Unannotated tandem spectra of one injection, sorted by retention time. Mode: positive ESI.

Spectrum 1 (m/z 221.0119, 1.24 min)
57.071 (16)
121.065 (20)
127.124 (17)
175.087 (42)
203.069 (21)
221.012 (100)

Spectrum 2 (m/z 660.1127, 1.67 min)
238.039 (11)
246.006 (5)
256.049 (5)
264.018 (93)
265.020 (4)
282.028 (100)
283.031 (4)
453.060 (91)
454.063 (8)
471.071 (5)

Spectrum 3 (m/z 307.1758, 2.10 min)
70.065 (100)
112.087 (50)
307.176 (23)

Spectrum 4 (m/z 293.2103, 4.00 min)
55.055 (13)
67.055 (14)
69.070 (10)
71.086 (14)
79.054 (11)
81.070 (25)
83.086 (10)
91.054 (11)
93.070 (17)
95.049 (36)
95.085 (25)
99.080 (10)
105.070 (13)
107.085 (13)
109.101 (12)
119.085 (13)
121.101 (13)
131.086 (11)
133.101 (12)
137.060 (18)
145.101 (10)
149.096 (14)
151.112 (100)
159.117 (10)
163.112 (16)
177.128 (13)
275.200 (31)
293.209 (80)

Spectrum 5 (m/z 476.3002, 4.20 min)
55.055 (28)
67.055 (40)
69.070 (38)
70.065 (84)
81.070 (40)
83.086 (33)
93.070 (31)
95.086 (53)
97.101 (41)
99.080 (27)
107.085 (35)
109.101 (37)
125.096 (39)
133.065 (31)
133.101 (29)
136.075 (52)
148.076 (26)
151.112 (50)
157.065 (28)
163.112 (26)
165.055 (39)
277.216 (52)
394.274 (69)
395.257 (76)
412.285 (100)
413.271 (27)
430.295 (72)
476.296 (51)

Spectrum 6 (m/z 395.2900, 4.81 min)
67.055 (9)
69.070 (9)
81.070 (31)
93.070 (18)
95.086 (33)
105.070 (17)
107.086 (23)
109.101 (20)
119.085 (17)
121.101 (26)
123.117 (10)
131.085 (16)
133.101 (20)
135.117 (10)
145.101 (23)
155.085 (9)
157.101 (21)
159.117 (23)
169.101 (9)
175.149 (9)
185.132 (9)
199.148 (10)
211.148 (41)
215.181 (10)
251.179 (9)
252.187 (9)
253.195 (30)
395.294 (100)

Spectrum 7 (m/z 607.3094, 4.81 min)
52.081 (6)
66.977 (5)
68.058 (5)
84.081 (9)
93.042 (7)
168.102 (31)
202.931 (8)
216.102 (11)
216.839 (7)
238.082 (7)
240.136 (8)
267.068 (7)
284.088 (15)
294.017 (7)
326.782 (8)
393.419 (7)
397.173 (32)
464.255 (12)
555.144 (8)
607.307 (100)

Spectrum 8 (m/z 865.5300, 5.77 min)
80.948 (100)
437.262 (17)
473.240 (35)

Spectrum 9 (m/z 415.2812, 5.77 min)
414.269 (10)
414.319 (1)
415.281 (100)

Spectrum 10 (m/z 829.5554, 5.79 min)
168.880 (4)
347.175 (5)
435.246 (24)
436.251 (26)
437.263 (100)
438.270 (9)
605.979 (5)
610.100 (5)

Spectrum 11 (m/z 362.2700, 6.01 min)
115.090 (6)
362.274 (100)

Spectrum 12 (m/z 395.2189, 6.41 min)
70.064 (5)
88.974 (4)
245.151 (46)
246.154 (7)
248.983 (5)
294.180 (6)
311.190 (7)
312.192 (11)
330.203 (8)
395.219 (100)

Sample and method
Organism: Homo sapiens
Mass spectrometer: Q Exactive
Preparation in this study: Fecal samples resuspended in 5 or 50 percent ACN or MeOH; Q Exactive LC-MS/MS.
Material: feces
Extract: 5% methanol
Dataset: Fecal characterization test dataset
Keywords: feces
Repository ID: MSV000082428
